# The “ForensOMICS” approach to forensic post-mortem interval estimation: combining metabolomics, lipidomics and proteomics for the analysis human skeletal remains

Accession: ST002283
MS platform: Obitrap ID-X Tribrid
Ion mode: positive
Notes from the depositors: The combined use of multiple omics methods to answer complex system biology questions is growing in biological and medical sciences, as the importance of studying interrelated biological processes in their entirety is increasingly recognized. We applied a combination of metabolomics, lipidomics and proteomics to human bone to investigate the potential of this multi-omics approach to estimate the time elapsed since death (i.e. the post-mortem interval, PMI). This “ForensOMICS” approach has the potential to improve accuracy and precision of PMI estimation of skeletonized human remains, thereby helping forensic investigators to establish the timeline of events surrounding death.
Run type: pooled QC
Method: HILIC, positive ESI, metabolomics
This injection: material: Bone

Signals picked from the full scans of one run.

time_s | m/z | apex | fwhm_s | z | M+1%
467 | 284.206 | 7.9e4 | 9 | - | -
467 | 778.044 | 7.9e4 | 5 | 2 | 59
467 | 638.971 | 7.8e4 | 2 | - | -
467 | 540.277 | 7.5e4 | 3 | - | -
467 | 478.975 | 7.5e4 | 3 | - | -
467 | 533.340 | 7.4e4 | 3 | - | -
467 | 858.100 | 7.3e4 | 5 | - | -
467 | 533.717 | 7.3e4 | 2 | - | -
467 | 493.650 | 6.9e4 | 3 | - | -
467 | 552.483 | 6.9e4 | 3 | - | -
467 | 728.587 | 6.9e4 | 6 | - | -
467 | 555.352 | 6.6e4 | 3 | 2 | 92
467 | 740.464 | 6.6e4 | 3 | - | -
467 | 477.310 | 6.5e4 | 6 | - | -
467 | 821.569 | 6.5e4 | 3 | - | -
467 | 721.507 | 6.5e4 | 2 | - | -
467 | 521.335 | 6.4e4 | 3 | - | -
467 | 705.009 | 6.4e4 | 2 | - | -
467 | 382.245 | 6.4e4 | 3 | - | -
467 | 665.920 | 6.3e4 | 5 | 2 | 84
467 | 445.287 | 6.2e4 | 3 | - | -
467 | 596.377 | 6.1e4 | 2 | - | -
467 | 820.011 | 6.0e4 | 3 | - | -
467 | 629.470 | 5.7e4 | 2 | - | -
467 | 708.510 | 5.4e4 | 3 | - | -
467 | 902.126 | 5.3e4 | 7 | - | -
467 | 668.481 | 5.1e4 | 6 | - | -
468 | 416.285 | 1.0e5 | 5 | - | -
469 | 140.995 | 8.3e4 | 17 | - | -
469 | 131.118 | 8.0e4 | 6 | - | -
469 | 143.959 | 8.0e4 | 7 | - | -
469 | 308.887 | 7.0e4 | 13 | - | -
469 | 141.983 | 6.3e4 | 14 | - | -
469 | 184.985 | 2.2e5 | 39 | - | -
469 | 139.988 | 1.4e5 | 38 | - | -
469 | 141.958 | 1.1e5 | 8 | - | -
470 | 182.985 | 5.1e4 | 12 | - | -
472 | 526.313 | 1.5e5 | 5 | 1 | 39
472 | 288.191 | 7.3e4 | 5 | - | -
472 | 258.181 | 6.3e4 | 5 | - | -
472 | 345.188 | 5.2e4 | 4 | - | -
473 | 230.161 | 6.8e4 | 4 | - | -
474 | 313.150 | 1.1e5 | 5 | 1 | 20
474 | 240.134 | 6.2e4 | 4 | - | -
476 | 212.139 | 1.2e5 | 5 | 1 | 12
476 | 442.060 | 6.0e4 | 5 | - | -
476 | 707.075 | 5.2e4 | 5 | - | -
477 | 340.047 | 3.7e5 | 5 | - | -
477 | 446.054 | 1.5e5 | 5 | 1 | 14
477 | 554.056 | 1.3e5 | 5 | - | -
477 | 497.060 | 8.1e4 | 5 | - | -
477 | 873.073 | 7.2e4 | 5 | - | -
477 | 285.047 | 3.8e5 | 6 | - | -
477 | 283.050 | 2.5e5 | 6 | - | -
477 | 551.061 | 9.3e4 | 5 | - | -
477 | 874.072 | 8.5e4 | 5 | 1 | 67
477 | 289.041 | 8.3e4 | 6 | - | -
477 | 872.075 | 7.2e4 | 5 | - | -
477 | 550.062 | 5.6e4 | 5 | - | -
478 | 711.069 | 3.5e5 | 5 | 1 | 18
478 | 287.044 | 2.5e5 | 6 | - | -
478 | 336.053 | 2.3e5 | 6 | - | -
478 | 717.060 | 1.9e5 | 5 | 1 | 8
478 | 709.072 | 1.6e5 | 6 | 1 | 18
478 | 342.044 | 1.6e5 | 5 | - | -
478 | 177.043 | 1.6e5 | 5 | - | -
478 | 391.054 | 1.4e5 | 5 | - | -
478 | 552.060 | 1.4e5 | 5 | - | -
478 | 444.057 | 1.4e5 | 5 | 1 | 17
478 | 393.051 | 1.3e5 | 5 | - | -
478 | 553.058 | 1.1e5 | 5 | - | -
478 | 499.057 | 1.1e5 | 5 | - | -
478 | 555.055 | 9.0e4 | 4 | 1 | 49
478 | 501.054 | 7.8e4 | 5 | - | -
478 | 395.048 | 6.0e4 | 5 | - | -
478 | 179.040 | 1.5e5 | 6 | - | -
480 | 157.108 | 1.0e5 | 5 | - | -
480 | 290.002 | 5.5e4 | 4 | - | -
481 | 583.323 | 6.0e4 | 4 | 1 | 41
482 | 159.113 | 8.8e4 | 6 | - | -
483 | 140.082 | 1.2e5 | 4 | - | -
483 | 123.055 | 8.7e4 | 5 | - | -
483 | 328.233 | 5.2e4 | 5 | - | -
483 | 129.102 | 5.1e4 | 6 | - | -
483 | 372.260 | 5.1e4 | 5 | - | -
485 | 453.210 | 1.7e5 | 2 | 1 | 21
485 | 497.236 | 1.6e5 | 2 | - | -
485 | 112.896 | 1.5e5 | 4 | - | -
485 | 541.262 | 1.2e5 | 2 | 1 | 24
485 | 629.314 | 8.4e4 | 3 | - | -
485 | 326.378 | 8.3e4 | 4 | - | -
485 | 647.933 | 7.8e4 | 2 | - | -
485 | 297.132 | 7.2e4 | 2 | - | -
485 | 304.300 | 6.0e4 | 3 | - | -
485 | 673.340 | 5.9e4 | 10 | - | -
485 | 696.367 | 5.6e4 | 2 | - | -
485 | 670.448 | 5.3e4 | 3 | - | -
485 | 139.988 | 1.1e5 | 5 | - | -
485 | 264.844 | 1.0e5 | 2 | - | -
485 | 510.783 | 6.5e4 | 2 | - | -
